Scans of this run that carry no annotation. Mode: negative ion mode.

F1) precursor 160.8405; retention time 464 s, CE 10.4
118.0186: 13
118.0326: 10
147.0312: 10
160.8412: 100

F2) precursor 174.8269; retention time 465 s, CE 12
109.0060: 14
129.0219: 16
130.9488: 57
130.9663: 77
131.0065: 11
138.9327: 9
139.8528: 7
143.0123: 44
143.0363: 4
174.8236: 100

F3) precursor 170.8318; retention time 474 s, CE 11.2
125.8459: 24
134.8610: 15
170.8350: 100

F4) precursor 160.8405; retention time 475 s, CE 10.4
118.0038: 23
129.8471: 8
140.9947: 11
160.8417: 100

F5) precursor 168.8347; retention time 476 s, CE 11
107.0047: 100
120.9804: 30
125.0074: 97
126.0100: 64
126.0296: 83
127.0123: 15

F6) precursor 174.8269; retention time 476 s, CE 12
100.9896: 9
130.0252: 33
130.0374: 20
130.9399: 8
130.9680: 34
130.9831: 4
131.9697: 29
148.9980: 5
174.8252: 100

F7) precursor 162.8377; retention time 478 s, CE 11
119.0156: 25
120.9373: 63
128.9691: 4
162.8342: 100

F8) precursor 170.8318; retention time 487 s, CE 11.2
137.9371: 18
142.9905: 13
145.0296: 10
170.8283: 100

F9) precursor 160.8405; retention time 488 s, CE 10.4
118.0299: 53
160.8381: 100

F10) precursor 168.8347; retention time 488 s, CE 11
124.9919: 5
125.0237: 100
126.0257: 8
134.8444: 3
134.8651: 15
168.8358: 86

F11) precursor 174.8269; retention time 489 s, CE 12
102.9767: 25
118.9920: 42
119.0159: 31
119.0308: 4
121.0151: 23
130.8477: 10
130.9384: 43
130.9619: 17
132.1214: 3
132.9708: 57
138.9145: 15
148.9599: 24
174.8275: 100

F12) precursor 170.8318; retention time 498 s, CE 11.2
104.9901: 95
106.9809: 100
114.0207: 43
130.9482: 16
136.9352: 29
142.9913: 24

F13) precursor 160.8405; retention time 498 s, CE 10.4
118.0301: 28
130.5770: 1
160.8430: 100

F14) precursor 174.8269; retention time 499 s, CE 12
101.0074: 42
119.0156: 64
130.9362: 71
130.9645: 81
149.0238: 6
174.8252: 100

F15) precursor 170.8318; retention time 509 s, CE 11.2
102.9836: 4
136.9233: 11
170.8299: 100

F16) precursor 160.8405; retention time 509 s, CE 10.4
118.0300: 25
143.8663: 27
160.8427: 100

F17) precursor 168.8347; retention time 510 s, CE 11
107.9797: 28
124.0054: 26
124.9962: 6
125.0263: 30
126.0295: 20
132.8389: 25
134.8535: 15
168.8366: 100

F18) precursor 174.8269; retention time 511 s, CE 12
101.0101: 13
102.0107: 10
128.9781: 44
130.9354: 46
130.9672: 23
141.8697: 9
149.0269: 18
161.0085: 5
174.8296: 100

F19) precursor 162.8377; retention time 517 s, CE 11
162.8145: 48
162.8389: 100
162.8699: 2
162.9940: 7

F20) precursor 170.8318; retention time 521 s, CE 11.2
102.9942: 7
170.8325: 100

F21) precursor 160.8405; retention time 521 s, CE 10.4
118.9973: 3
160.8425: 100

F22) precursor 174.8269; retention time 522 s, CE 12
119.0119: 10
130.9705: 15
141.8532: 3
174.8255: 100

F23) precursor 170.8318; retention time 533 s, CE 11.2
101.7092: 2
170.8319: 100

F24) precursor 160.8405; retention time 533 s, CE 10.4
118.0300: 33
133.0074: 73
142.9951: 100
143.0194: 12
144.8745: 34

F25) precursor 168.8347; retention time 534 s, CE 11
107.0024: 10
122.9990: 18
125.0166: 39
168.8363: 100

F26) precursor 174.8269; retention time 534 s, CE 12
119.0128: 31
121.0259: 12
124.9881: 25
128.9942: 14
130.9655: 67
131.0034: 33
133.0163: 18
139.8724: 55
148.0009: 13
174.8262: 100

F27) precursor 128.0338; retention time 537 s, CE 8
128.0083: 100
128.0303: 85
128.0547: 35

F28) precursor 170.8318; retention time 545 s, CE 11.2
170.8328: 100

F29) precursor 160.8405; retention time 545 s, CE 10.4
116.9816: 66
118.0300: 70
118.9993: 33
119.0155: 100

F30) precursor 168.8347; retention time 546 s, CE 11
106.9922: 11
125.0037: 24
125.0236: 85
126.0022: 17
126.0257: 10
132.8468: 16
134.8492: 26
134.8696: 40
136.8580: 11
168.8316: 100

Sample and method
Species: Homo sapiens
Mass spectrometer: Agilent 6550 QTOF
Method: HILIC negative mode
Material: follicular fluid
This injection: sample source: Follicular fluid; fertility status: Control
Project: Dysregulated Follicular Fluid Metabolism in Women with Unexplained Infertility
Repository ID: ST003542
